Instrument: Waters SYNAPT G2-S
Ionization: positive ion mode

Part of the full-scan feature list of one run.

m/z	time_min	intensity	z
257.099	10.09	3.4e2	-
719.535	10.09	2.8e2	-
188.118	10.09	2.7e2	-
265.142	10.09	2.5e2	-
284.294	10.17	2.5e3	-
565.385	10.17	1.5e3	-
405.173	10.17	8.1e2	-
285.203	10.17	6.3e2	-
229.105	10.17	5.2e2	-
126.086	10.17	3.2e2	-
361.244	10.17	3.1e2	-
164.107	10.17	2.9e2	-
361.147	10.23	1.6e3	1
401.209	10.23	1.3e3	-
339.287	10.23	9.0e2	-
224.030	10.23	8.0e2	-
289.068	10.23	3.7e2	-
383.314	10.31	2.1e3	-
301.075	10.31	1.5e3	-
427.337	10.31	1.2e3	-
471.366	10.31	9.1e2	-
336.837	10.31	5.9e2	-
133.076	10.31	4.3e2	-
401.141	10.31	3.7e2	-
352.810	10.31	3.3e2	-
235.129	10.31	3.1e2	-
456.837	10.31	2.6e2	-
245.100	10.36	1.0e3	-
139.099	10.36	5.4e2	-
220.112	10.36	5.2e2	-
166.134	10.36	3.6e2	-
244.924	10.36	3.5e2	-
273.129	10.36	2.9e2	-
171.063	10.36	2.8e2	-
335.218	10.36	2.3e2	-
349.270	10.44	8.1e2	-
691.489	10.44	5.8e2	-
608.784	10.44	3.7e2	-
165.138	10.44	2.6e2	-
300.883	10.44	2.5e2	-
642.820	10.44	2.5e2	-
171.119	10.44	2.2e2	-
524.360	10.50	2.5e3	-
317.121	10.50	2.2e3	1
171.100	10.50	1.4e3	-
402.358	10.50	6.7e2	-
284.823	10.50	4.3e2	-
261.131	10.56	1.2e3	-
705.512	10.56	1.1e3	-
702.867	10.56	5.4e2	-
167.118	10.56	4.6e2	-
166.108	10.56	4.2e2	-
199.094	10.56	3.9e2	-
750.785	10.56	3.4e2	-
556.859	10.56	2.9e2	-
380.898	10.56	2.7e2	-
167.092	10.56	2.5e2	-
441.355	10.64	1.7e3	-
261.110	10.64	1.5e3	-
149.024	10.64	1.3e3	-
666.827	10.64	5.9e2	-
177.114	10.64	5.6e2	-
566.888	10.64	5.3e2	-
359.203	10.64	4.6e2	-
130.160	10.64	4.0e2	-
388.850	10.64	3.9e2	-
190.098	10.64	3.3e2	-
308.208	10.64	3.3e2	-
174.103	10.64	2.7e2	-
269.137	10.64	2.6e2	-
766.749	10.64	2.2e2	-
409.271	10.70	2.1e3	-
111.092	10.70	7.8e2	-
207.111	10.70	7.0e2	-
182.059	10.70	5.9e2	-
239.089	10.70	5.7e2	-
167.080	10.70	5.1e2	-
147.093	10.70	4.4e2	-
153.103	10.70	4.2e2	-
290.073	10.70	3.9e2	-
422.882	10.70	3.8e2	-
624.845	10.70	3.0e2	-
242.847	10.70	3.0e2	-
553.380	10.78	2.5e3	2
271.188	10.78	1.0e3	-
305.154	10.78	4.5e2	-
343.175	10.78	3.6e2	-
663.479	10.78	3.0e2	-
803.651	10.78	2.8e2	-
165.048	10.78	2.2e2	-
258.279	10.83	7.2e2	-
152.119	10.83	5.9e2	-
427.210	10.83	4.3e2	-
333.335	10.83	3.8e2	-
251.126	10.83	3.8e2	-
761.585	10.83	3.5e2	-
718.845	10.83	3.2e2	-
228.232	10.83	2.9e2	-
193.134	10.83	2.8e2	-
172.111	10.83	2.7e2	-
